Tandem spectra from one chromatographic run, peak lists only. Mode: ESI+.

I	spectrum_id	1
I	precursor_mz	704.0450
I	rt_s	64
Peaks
{320.9239, 20}
{522.7633, 13}
{555.0830, 19}
{609.0406, 15}
{641.4846, 13}
{643.8944, 8}
{644.0147, 100}
{645.0018, 9}
{645.0475, 7}
{645.4588, 10}
{646.0282, 6}
{648.9983, 5}
{683.7047, 10}
{685.9622, 5}

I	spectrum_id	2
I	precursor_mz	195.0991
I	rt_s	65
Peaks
{82.0247, 37}
{120.0797, 100}
{172.9498, 46}

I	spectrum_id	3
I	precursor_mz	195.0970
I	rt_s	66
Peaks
{177.1476, 100}

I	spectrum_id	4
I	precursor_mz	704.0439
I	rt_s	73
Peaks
{88.9972, 31}
{332.4049, 8}
{333.0902, 8}
{644.0021, 100}
{645.0363, 12}
{661.3676, 5}

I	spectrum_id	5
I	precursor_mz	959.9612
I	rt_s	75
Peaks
{196.0149, 17}
{242.9189, 19}
{247.9372, 21}
{267.0165, 17}
{278.9092, 12}
{335.1713, 12}
{467.9392, 12}
{566.9409, 15}
{581.9210, 17}
{581.9930, 15}
{601.9521, 17}
{878.4025, 12}
{957.9926, 65}
{959.9670, 100}

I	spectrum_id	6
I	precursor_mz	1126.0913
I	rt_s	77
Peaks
{188.0717, 45}
{205.0973, 100}
{206.1011, 11}
{922.0085, 18}
{922.9923, 4}

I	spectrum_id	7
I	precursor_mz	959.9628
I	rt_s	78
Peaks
{246.9503, 14}
{255.1208, 9}
{299.9359, 7}
{337.2429, 12}
{463.9727, 7}
{495.9449, 6}
{825.9180, 9}
{825.9582, 7}
{902.0307, 11}
{939.9495, 7}
{957.8321, 13}
{957.9219, 10}
{957.9924, 21}
{959.9626, 100}

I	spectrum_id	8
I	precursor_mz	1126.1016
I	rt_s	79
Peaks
{188.0695, 72}
{189.0800, 9}
{190.0744, 6}
{205.0960, 100}
{206.0621, 8}
{206.1005, 19}
{209.0835, 5}
{277.1436, 5}
{420.0074, 4}
{453.9251, 4}
{610.7208, 6}
{657.9501, 5}
{922.0059, 19}

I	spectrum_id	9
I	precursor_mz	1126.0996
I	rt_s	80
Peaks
{188.0681, 50}
{189.0686, 7}
{205.0962, 100}
{206.1031, 6}
{922.0016, 18}
{922.0564, 9}
{922.9838, 6}

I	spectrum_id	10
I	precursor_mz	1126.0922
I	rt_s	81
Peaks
{159.0903, 7}
{188.0687, 58}
{189.0724, 5}
{205.0957, 100}
{206.0994, 14}
{922.0151, 14}

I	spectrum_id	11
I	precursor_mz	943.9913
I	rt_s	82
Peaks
{228.0851, 7}
{292.2090, 9}
{508.9280, 6}
{601.0138, 8}
{601.9240, 6}
{622.0287, 5}
{677.8298, 4}
{677.9777, 4}
{687.0609, 6}
{705.9961, 5}
{790.0138, 6}
{810.4021, 5}
{943.9926, 100}

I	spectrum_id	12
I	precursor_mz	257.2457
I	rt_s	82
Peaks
{101.0588, 69}
{157.1143, 100}
{157.9434, 20}
{173.1610, 71}
{214.2727, 19}
{214.9165, 61}
{241.2139, 60}

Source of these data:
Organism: Staphylococcus aureus
Instrument: maXis
Study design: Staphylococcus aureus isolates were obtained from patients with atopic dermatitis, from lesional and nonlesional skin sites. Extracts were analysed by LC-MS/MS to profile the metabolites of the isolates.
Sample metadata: material: bacterial isolate extract; extract: ethyl acetate/methanol 50/50, SPE Oasis HLB; clinical group: atopic dermatitis
Title: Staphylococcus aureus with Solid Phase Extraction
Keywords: metabolomics, LC-MS
MassIVE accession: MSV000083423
